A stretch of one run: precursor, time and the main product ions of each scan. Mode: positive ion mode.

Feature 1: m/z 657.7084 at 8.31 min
212.869	19
231.874	22
251.023	32
272.991	49
281.084	13
282.084	16
284.072	20
379.834	20
397.928	12
426.109	12
427.170	17
440.198	18
446.178	12
457.989	23
511.245	24
514.053	17
528.205	41
580.428	28
583.147	14
585.108	22
590.897	13
610.147	13
622.303	27
628.147	19
639.296	100
640.219	43
640.449	21
641.518	42

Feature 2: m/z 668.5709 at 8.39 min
222.991	13
226.897	11
248.991	11
376.983	17
377.180	11
428.865	14
442.022	15
449.307	10
459.053	12
461.209	10
495.053	11
499.928	12
513.178	15
522.271	14
567.116	15
591.459	21
596.116	18
601.241	10
610.126	20
623.383	19
624.362	100
625.648	16
630.178	15
649.314	21
649.501	33
650.335	19
651.271	35
666.209	12

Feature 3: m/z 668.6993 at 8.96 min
555.217	3
573.194	4
606.305	22
607.285	10
624.281	100
625.314	47
626.287	16
650.318	10
651.109	2

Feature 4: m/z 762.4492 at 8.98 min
229.866	30
257.116	23
318.091	52
360.928	21
441.143	53
448.039	49
457.178	20
467.145	100
468.119	70
471.116	24
498.274	28
508.135	23
509.176	49
532.162	24
545.959	30
557.397	18
575.255	22
579.418	20
610.241	32
617.219	39
617.436	32
646.366	30
661.866	19
724.491	18
743.403	22
743.873	18
744.403	88
745.458	95

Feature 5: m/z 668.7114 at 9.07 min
278.897	6
321.897	7
336.929	11
374.048	6
426.084	24
442.959	7
463.139	19
496.061	6
510.115	9
511.272	5
513.175	6
563.335	7
568.209	17
573.084	10
583.366	7
606.212	32
607.250	18
607.681	10
624.309	100
625.245	49
626.295	41
631.241	17
649.233	16
650.140	10
650.410	20
651.230	13
651.432	18
652.129	5

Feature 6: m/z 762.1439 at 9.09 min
318.075	65
319.038	10
320.192	4
449.027	2
465.097	100
466.059	19
466.245	3
467.114	8
468.016	2
582.335	2
707.061	3
714.117	3
724.337	3
725.434	2
726.053	2
728.361	3
742.323	3
743.059	3
743.257	4
744.353	4
746.054	2

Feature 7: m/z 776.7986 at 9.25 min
310.032	5
362.053	28
389.072	7
390.045	8
409.066	15
461.118	42
462.083	9
482.156	6
503.177	5
504.255	9
518.077	8
518.321	7
522.209	25
523.194	8
546.187	14
564.235	7
593.297	25
594.234	5
614.273	4
631.354	100
632.307	20
632.479	7
633.409	5
677.289	6
741.466	4
758.453	95
759.474	63
760.447	11

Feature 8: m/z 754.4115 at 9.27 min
308.995	4
320.989	6
343.000	4
368.072	9
412.961	5
467.080	28
468.046	7
481.116	4
523.189	12
523.777	7
524.190	34
525.096	16
542.335	4
636.251	14
637.260	100
638.227	18
644.118	4
657.211	4
669.223	4
671.274	5
688.560	4
735.000	5
735.399	34
736.465	87
737.240	10
737.534	32
738.415	4
746.053	4

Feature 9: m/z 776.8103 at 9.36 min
227.022	28
283.116	15
317.970	19
318.129	14
380.241	14
394.991	16
429.991	13
461.134	36
489.122	15
509.929	17
511.007	17
514.013	20
522.294	21
525.000	13
539.205	15
546.273	18
593.152	19
595.055	17
631.386	89
632.332	32
723.387	15
739.552	13
757.180	26
757.382	50
758.423	70
759.375	100
759.540	18
760.435	52

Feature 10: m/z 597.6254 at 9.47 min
169.021	97
193.053	27
248.990	30
285.865	25
304.835	34
340.990	22
342.020	13
346.116	43
375.117	34
380.272	21
393.033	34
417.991	25
465.904	45
480.240	10
500.047	100
515.050	4
518.177	21
552.178	23
552.960	28
554.960	17
579.278	58
580.209	45
583.397	54

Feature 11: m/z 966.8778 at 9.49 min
439.085	42
465.124	64
479.083	36
493.055	51
505.928	33
506.154	29
507.989	38
511.176	100
523.036	67
524.196	28
525.157	31
551.023	30
615.116	32
639.242	30
671.384	29
674.203	32
699.235	39
757.335	29
811.366	32
883.973	37
923.657	30
947.509	52
948.152	29
948.366	67
948.594	58
949.340	58
949.610	68
950.460	78

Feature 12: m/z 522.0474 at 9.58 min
183.907	19
184.865	28
330.833	18
331.179	51
333.960	27
373.990	38
417.043	4
433.022	11
433.918	4
434.303	25
465.116	53
503.990	55
504.285	100

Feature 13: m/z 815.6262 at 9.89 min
311.147	10
379.140	10
423.241	5
433.172	7
436.117	6
463.042	11
465.014	6
485.022	8
492.908	7
505.995	8
519.303	7
523.093	9
551.057	16
552.072	11
567.267	15
595.365	7
689.256	11
724.116	7
729.317	100
730.284	43
731.212	6
743.488	9
771.396	6
782.272	6
797.272	34
797.497	13
799.671	7
800.087	6

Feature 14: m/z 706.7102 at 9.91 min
291.128	19
320.087	7
377.088	8
384.084	7
411.148	7
425.959	6
433.088	6
498.262	8
505.170	6
527.190	6
531.271	6
557.127	6
560.271	13
561.192	6
575.178	6
581.230	11
611.116	7
621.180	6
649.680	9
653.366	6
670.276	98
671.403	56
672.273	12
688.300	100
689.205	32
689.367	10
690.404	21
691.125	9

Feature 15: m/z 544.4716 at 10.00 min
157.025	5
158.969	3
170.985	4
172.984	4
175.022	13
194.996	3
199.078	4
212.053	3
212.986	4
215.040	4
225.020	4
249.039	3
251.097	8
267.049	4
268.015	3
269.020	4
281.040	3
295.077	3
313.051	3
375.150	4
377.125	100
378.079	35
393.107	30
394.136	4
411.108	22
412.050	3
510.186	5
526.104	5

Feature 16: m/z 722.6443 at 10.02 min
273.104	11
299.022	11
300.971	10
308.928	11
320.835	10
335.149	10
344.867	10
524.147	8
550.294	12
565.397	14
608.147	11
663.184	17
664.478	16
676.241	11
678.022	10
678.596	17
685.345	23
685.991	9
702.971	8
703.255	28
703.664	21
704.120	11
704.344	18
704.918	16
705.306	100
705.495	13
705.919	18
706.429	52

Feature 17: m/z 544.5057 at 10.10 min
174.896	6
202.897	23
206.959	7
215.053	13
267.084	8
269.084	11
276.116	9
285.053	10
299.837	15
318.085	19
327.896	10
336.959	8
340.928	12
375.173	13
376.022	10
377.065	100
378.090	12
393.170	11
395.178	7
402.959	19
410.772	8
411.024	25
412.116	20
419.960	18
483.334	6
510.093	17
512.773	18
529.176	31

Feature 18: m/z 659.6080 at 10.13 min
197.002	7
213.910	13
265.907	11
285.991	8
301.145	10
303.099	37
304.101	9
359.084	10
377.084	19
377.224	7
410.023	8
417.044	11
428.049	44
430.074	7
466.053	9
470.092	10
496.179	7
497.990	9
513.243	23
613.270	17
623.460	10
624.218	10
640.349	19
640.580	8
641.103	14
641.403	9
642.315	100
643.266	33

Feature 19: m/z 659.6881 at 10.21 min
214.930	3
231.955	14
232.992	7
282.949	8
283.991	6
285.197	5
303.181	18
304.086	8
341.099	9
359.104	20
377.147	13
378.199	5
400.132	7
428.066	14
450.927	4
495.267	5
496.125	4
511.178	3
513.199	16
514.314	3
531.200	4
613.278	4
623.386	4
624.267	8
641.386	32
642.257	100
643.274	32
644.250	6

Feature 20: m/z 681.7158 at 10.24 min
213.912	6
304.951	6
348.945	8
354.993	5
399.180	6
404.945	7
408.146	34
424.204	11
450.202	5
534.181	7
535.256	54
536.217	18
536.395	6
537.223	14
553.266	88
554.173	17
554.359	8
555.295	32
566.282	6
568.418	5
594.362	7
636.299	100
637.327	50
638.342	29
663.295	12
664.303	83
665.283	32
666.313	21

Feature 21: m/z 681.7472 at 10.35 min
267.928	24
271.866	44
279.038	31
406.053	28
409.071	88
471.147	22
535.187	52
537.175	73
539.224	26
553.231	24
554.186	30
566.440	38
568.147	25
570.282	23
599.137	31
600.270	49
621.491	38
622.147	43
636.294	53
637.248	33
638.209	26
638.411	78
662.365	100
663.355	43
664.262	82
665.084	24
665.254	34
666.398	31

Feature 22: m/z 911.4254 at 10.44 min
465.136	30
466.094	8
467.092	100
468.130	20
469.166	15
470.060	3
484.089	2
696.455	2
891.552	3
892.326	2
893.556	3

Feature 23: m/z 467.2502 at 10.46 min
152.969	3
310.115	74
327.205	14
328.210	100
357.115	64
405.115	63
421.114	30
447.272	77
448.990	54
449.267	100

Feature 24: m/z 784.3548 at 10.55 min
329.928	17
342.959	20
355.045	18
376.881	16
441.015	16
465.366	21
483.111	36
560.397	23
605.452	16
613.054	20
619.240	17
651.225	20
656.303	26
684.241	18
685.401	30
708.272	16
714.339	16
716.117	18
731.408	16
737.102	16
747.488	33
748.210	16
748.556	23
764.470	23
765.471	100
766.422	28
767.246	20
782.495	33

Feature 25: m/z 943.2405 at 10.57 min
423.022	11
437.187	4
451.044	5
465.058	4
467.163	9
468.144	6
470.090	4
480.136	4
481.152	46
482.164	9
483.090	100
484.050	16
485.207	7
496.124	5
497.136	21
498.156	6
499.109	7
510.024	4
515.116	5
679.222	4
861.239	4
880.966	4
923.370	4
923.560	5
924.539	10
925.486	14
926.550	9
941.583	4

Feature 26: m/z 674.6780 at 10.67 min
263.053	36
303.118	82
304.148	58
377.221	58
383.974	28
400.053	27
400.308	34
410.983	58
428.162	64
429.103	100
495.235	44
513.056	56
515.088	32
542.030	82
542.297	40
543.111	84
544.257	28
558.240	28
571.303	40
591.001	52
611.307	39
628.147	38
637.241	31
638.314	58
639.518	26
656.131	98
657.391	57
658.337	88

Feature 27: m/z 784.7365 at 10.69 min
309.083	19
354.991	24
359.084	23
375.959	23
386.996	19
401.991	34
419.022	19
435.147	21
468.080	27
485.960	23
487.210	29
502.125	28
503.111	17
524.786	27
537.209	20
565.281	18
603.959	18
605.397	23
624.352	17
643.236	18
701.293	33
748.415	36
749.249	21
765.090	24
765.489	100
766.459	54
767.360	60
768.374	30

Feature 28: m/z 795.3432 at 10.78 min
336.002	25
338.131	37
338.992	27
340.959	22
350.130	38
350.991	19
356.897	20
403.114	35
467.001	27
481.085	30
482.023	26
507.241	28
537.116	18
594.460	25
610.496	22
616.554	24
618.979	24
624.335	20
631.711	18
726.058	25
735.205	22
749.522	34
758.423	20
775.458	35
776.459	100
777.459	31
779.382	24
793.537	45

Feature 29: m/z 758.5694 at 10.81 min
316.834	13
375.123	18
409.065	14
421.967	13
425.053	13
453.053	25
460.897	13
465.085	14
505.194	12
561.170	12
569.335	14
579.178	20
595.209	22
599.366	13
611.304	12
643.767	16
675.261	15
683.258	12
697.584	22
698.490	13
703.272	15
715.616	12
721.407	33
739.065	21
739.457	100
740.302	25
741.517	15
742.318	12

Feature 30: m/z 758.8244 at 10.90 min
316.084	29
416.137	15
448.901	27
465.053	25
505.241	20
523.116	21
574.116	15
577.085	16
577.401	22
603.272	16
614.309	15
618.116	20
628.928	19
644.403	24
658.057	26
671.304	17
672.526	15
676.868	15
695.212	29
723.272	25
724.469	30
726.334	16
739.563	100
740.129	23
740.551	25
741.338	63
742.076	15
742.361	15

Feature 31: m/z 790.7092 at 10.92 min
271.031	22
315.116	14
347.928	14
364.049	20
449.065	16
465.118	12
478.740	11
484.999	32
510.232	13
553.153	14
593.043	14
595.236	15
703.584	12
707.113	16
709.142	13
709.648	16
723.490	12
723.960	12
727.452	14
729.181	14
730.465	19
763.210	16
771.457	61
772.086	14
772.465	39
773.394	100
774.394	36
774.594	26

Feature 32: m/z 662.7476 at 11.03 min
217.993	10
307.962	2
322.023	7
336.020	82
337.001	14
338.025	4
354.022	9
355.016	2
421.190	3
435.001	3
449.040	35
450.063	8
463.074	2
535.124	7
536.156	3
543.247	14
549.174	100
550.176	19
551.179	6
562.154	2
563.225	3

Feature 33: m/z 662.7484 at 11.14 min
218.011	13
321.948	2
323.984	2
335.996	86
336.974	14
338.179	3
353.934	7
417.126	3
421.079	7
449.017	37
449.993	6
463.136	3
465.099	4
467.119	5
495.097	2
496.022	2
535.149	5
543.293	85
544.271	33
545.299	4
549.172	100
550.208	31
551.233	8
583.288	3
619.365	3
620.251	2
643.268	3
644.188	3

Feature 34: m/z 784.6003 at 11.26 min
385.045	29
391.166	39
406.016	29
449.032	36
568.430	36
585.331	38
586.449	34
602.155	33
603.189	79
604.459	33
620.385	39
621.298	39
625.400	32
665.992	31
682.962	36
703.393	30
738.330	42
748.506	29
750.335	34
761.584	34
764.084	38
764.561	34
765.417	57
766.113	41
766.405	57
767.458	79
768.504	33
782.582	100

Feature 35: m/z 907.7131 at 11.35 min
380.112	5
447.069	9
448.084	3
449.061	20
450.096	3
451.143	4
461.010	5
463.083	5
464.129	8
465.116	72
466.098	14
467.085	8
468.092	3
479.130	6
481.087	100
482.112	25
483.039	11
493.163	25
494.149	13
495.094	6
824.082	3
845.335	3
887.606	5
888.403	5
888.556	3
889.445	11
890.435	4
891.556	7

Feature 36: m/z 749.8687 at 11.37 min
248.817	5
260.972	3
262.996	4
408.116	3
471.990	3
486.190	4
489.187	4
493.059	4
511.050	100
512.112	30
513.159	4
529.022	3
549.266	4
560.336	5
573.531	5
583.148	4
587.503	4
631.417	8
667.121	5
669.435	8
687.446	4
691.424	7
702.512	4
713.444	4
730.308	8
731.341	15
731.609	8
732.450	7

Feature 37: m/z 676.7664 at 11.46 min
196.057	2
218.020	9
232.042	7
235.984	4
250.012	3
336.022	85
336.996	15
350.025	43
351.028	10
354.015	13
355.061	2
368.038	5
369.038	2
449.043	17
450.110	3
463.091	30
464.111	6
481.143	3
549.207	47
550.205	12
551.221	3
563.207	100
564.166	29
565.165	5

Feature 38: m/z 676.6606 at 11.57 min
217.999	12
232.015	7
235.995	4
250.012	2
321.963	2
336.003	83
337.026	15
338.023	4
350.025	46
351.017	12
351.981	3
353.984	9
368.015	4
449.077	14
450.029	5
463.081	25
463.983	5
481.111	2
549.139	47
550.180	17
563.173	100
564.181	22
565.189	4
597.125	6
598.152	3
632.328	2
657.432	3

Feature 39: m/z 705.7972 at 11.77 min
258.959	4
313.134	100
314.102	27
391.084	3
405.959	3
411.804	4
420.178	3
449.029	14
450.007	3
516.992	5
520.178	3
530.147	4
530.991	3
542.365	5
544.272	4
584.209	3
607.615	3
608.303	3
616.430	4
624.460	5
636.553	3
645.461	5
660.415	3
661.303	3
686.447	13
687.226	10
687.411	6
689.352	10

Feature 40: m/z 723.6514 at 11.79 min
227.073	5
313.124	100
314.135	19
373.054	6
393.108	7
408.926	7
413.055	5
418.053	6
484.247	5
544.326	8
583.255	5
599.415	19
604.491	5
637.507	6
638.440	5
653.428	5
655.116	6
664.310	5
676.221	4
687.377	13
696.710	8
704.456	15
705.386	23
706.207	7
706.449	9
707.256	8
707.524	12
721.588	7

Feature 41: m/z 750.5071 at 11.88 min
210.085	2
280.135	3
340.046	2
511.098	2
552.323	6
553.351	4
568.257	3
569.277	2
570.398	100
571.408	41
588.430	22
589.241	5
668.315	70
669.326	25
731.361	3
732.417	18
732.605	5
733.456	7
733.768	4

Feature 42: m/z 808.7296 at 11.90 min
336.987	2
363.009	3
376.096	9
436.040	2
485.102	3
495.063	4
497.088	2
510.136	6
511.111	3
528.187	14
529.064	5
538.203	5
577.171	2
628.396	7
635.147	2
646.431	9
647.372	3
668.272	2
711.291	3
726.341	2
748.438	3
749.438	2
772.522	4
789.368	7
790.560	100
791.527	38
792.506	16
806.572	2

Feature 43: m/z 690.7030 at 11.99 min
210.122	2
217.976	8
231.987	13
233.053	5
236.011	2
249.974	6
268.036	3
336.003	48
336.991	11
337.993	2
350.031	100
351.030	21
354.045	4
363.971	4
367.984	12
417.010	2
463.097	35
464.056	3
465.082	3
477.089	13
491.155	2
563.202	99
564.226	22
565.214	5
577.195	67
578.183	15
579.271	2

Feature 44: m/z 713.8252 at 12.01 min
210.047	18
211.106	3
214.017	2
228.029	5
541.186	4
640.357	4
668.345	100
669.265	33
670.289	5

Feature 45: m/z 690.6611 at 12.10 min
210.001	2
218.016	6
231.993	16
232.946	3
250.034	5
336.009	47
337.007	8
349.998	100
351.017	22
352.011	2
354.055	6
368.012	12
463.088	24
464.046	7
477.132	15
478.078	4
481.039	3
563.171	99
564.188	27
565.170	7
576.256	2
577.203	58
578.173	13
579.211	2
646.332	3

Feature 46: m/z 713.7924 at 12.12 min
210.024	17
211.062	3
214.040	3
227.995	5
441.079	4
459.082	3
541.186	4
640.242	3
668.345	100
669.277	35
670.279	7

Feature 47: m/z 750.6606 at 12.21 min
210.051	3
570.351	3
668.306	100
669.298	43
670.298	4
733.348	3

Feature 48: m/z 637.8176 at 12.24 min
215.991	11
300.976	19
304.082	12
328.928	8
335.065	9
357.081	100
358.045	41
359.019	63
359.989	30
378.022	11
382.084	13
395.932	14
418.897	9
440.022	17
513.209	9
517.150	18
540.053	9
554.334	9
574.305	24
577.301	13
593.399	11
601.522	10
602.272	12
605.270	14
618.373	27
619.064	21
619.283	41
620.281	13

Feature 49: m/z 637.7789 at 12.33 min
283.084	7
301.002	28
301.196	7
302.994	23
335.064	14
336.099	4
337.140	30
338.115	10
355.241	5
356.999	100
358.137	19
359.082	66
359.984	9
365.147	4
424.178	7
445.053	4
481.116	6
485.147	5
490.116	6
493.274	9
565.260	8
576.311	5
596.272	4
617.242	6
618.275	7
618.487	4
619.232	4
635.412	11

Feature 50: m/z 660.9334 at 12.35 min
247.928	20
328.897	14
335.955	11
379.124	15
380.090	100
381.123	69
382.061	14
382.242	28
383.171	13
405.094	10
447.959	11
479.087	12
530.304	10
561.368	10
579.037	13
581.158	13
593.344	13
601.366	11
613.202	12
613.401	15
616.215	14
641.281	22
642.557	88
642.761	14
643.236	11
643.513	16
644.212	17
648.374	15

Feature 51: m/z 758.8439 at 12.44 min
400.959	25
447.084	25
459.138	23
462.130	24
463.020	23
474.229	24
477.078	24
499.134	24
503.069	23
597.175	42
652.178	26
653.428	24
669.170	35
671.529	100
672.444	37
673.609	23
699.386	33
711.306	24
712.490	64
723.538	27
729.370	29
738.991	25
739.427	70
739.703	25
740.348	46
740.626	46
741.512	78
742.474	26

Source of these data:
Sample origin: Fungi
Instrument: amaZon X
Preparation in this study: Crude extracts of fungal strains in pure culture analysed by UPLC-ESI-MS/MS on an amaZon X ion trap.
Method: UPLC-ESI-MS/MS, amaZon X
Setting: root endosphere isolate
Material: crude extract of pure fungal culture
Title: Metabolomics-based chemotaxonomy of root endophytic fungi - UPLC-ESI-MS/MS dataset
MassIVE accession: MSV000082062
